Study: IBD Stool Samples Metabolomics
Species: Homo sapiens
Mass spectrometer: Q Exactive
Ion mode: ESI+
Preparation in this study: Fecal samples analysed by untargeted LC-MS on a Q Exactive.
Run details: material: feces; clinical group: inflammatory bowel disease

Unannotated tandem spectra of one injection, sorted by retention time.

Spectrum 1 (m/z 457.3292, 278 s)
56.9415,61
63.9073,61
67.9276,57
78.9919,60
81.0702,76
95.0856,73
133.1018,100
151.0760,68
304.9131,71
339.0143,79
347.0953,71
387.2522,97
415.2724,200
457.3298,999

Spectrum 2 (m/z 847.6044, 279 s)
122.8355,36
162.1124,192
243.9578,35
413.2664,999
414.2708,284
421.0672,38
447.4550,45
457.3290,409
458.3329,96
541.9337,39
627.7958,37

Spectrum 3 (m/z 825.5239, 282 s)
91.8893,42
309.2571,43
355.2624,56
373.2739,46
413.2669,96
435.2483,999
435.2784,40
436.2523,232
436.3426,122
437.1942,41

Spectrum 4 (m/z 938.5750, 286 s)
75.9883,32
91.8887,81
117.1221,32
206.9258,34
209.2608,39
230.8597,40
262.2851,35
314.8452,35
411.2507,615
412.2545,108
413.2669,46
532.3046,310
533.3088,72
550.3159,999
551.3197,359

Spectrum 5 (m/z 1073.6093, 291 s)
56.0672,54
91.8896,358
161.8250,64
225.0909,60
301.9359,59
360.0326,64
548.2999,999
549.3034,339
1065.1647,77

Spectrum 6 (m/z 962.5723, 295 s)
50.0613,33
51.0400,35
65.0834,38
66.0822,32
88.9705,42
225.1106,48
270.1865,60
320.0023,53
428.2798,48
441.6729,51
526.2902,63
568.2653,91
569.2672,159
570.2806,999
571.2829,330
599.5847,54
897.2358,58
932.1795,50

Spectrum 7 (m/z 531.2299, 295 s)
55.0548,61
61.9546,59
68.9108,56
78.8725,59
93.1041,67
112.9390,76
140.0686,999
186.1012,77
250.1027,135
276.1175,92
278.9958,73
292.1496,92
336.1407,82
341.9895,71
396.1974,590
397.2005,130
422.1772,112
472.8431,86
517.4794,75

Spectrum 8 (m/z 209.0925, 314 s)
80.9481,81
82.9451,36
84.9598,364
98.9843,44
102.9704,77
120.0447,999
121.0480,77
125.9866,85
143.9972,157
146.0300,88
151.0391,35
167.1544,35
168.0770,42
192.1022,30

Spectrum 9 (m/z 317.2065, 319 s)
66.0482,44
70.0858,42
76.0395,63
81.0700,73
89.1083,43
90.9770,42
95.0854,124
97.0648,68
99.0442,100
101.0600,47
279.2100,49
317.2063,999

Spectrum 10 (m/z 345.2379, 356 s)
56.8982,8
67.0546,10
76.0396,10
83.9766,9
90.9768,26
91.8889,22
97.0650,11
98.8686,10
109.0214,10
109.0256,9
109.1013,8
119.0858,27
121.1014,14
175.1478,10
212.1925,11
343.3159,11
345.2379,999

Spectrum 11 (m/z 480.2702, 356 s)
71.0858,30
91.8889,44
165.0911,190
166.0949,33
345.2379,999
346.2420,103
418.2965,66
436.2793,110
437.2834,45
480.2704,222

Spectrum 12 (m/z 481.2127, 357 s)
69.0702,37
165.0914,172
345.2379,999
345.2593,36
346.2415,207
418.2959,90
436.2790,35
437.2838,38

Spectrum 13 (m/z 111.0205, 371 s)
58.0657,41
69.0451,37
70.0655,111
77.9990,34
82.0653,30
83.0604,33
87.0042,501
88.0044,999
89.0021,384
96.0095,51
97.0097,569
98.0073,282
106.0150,30
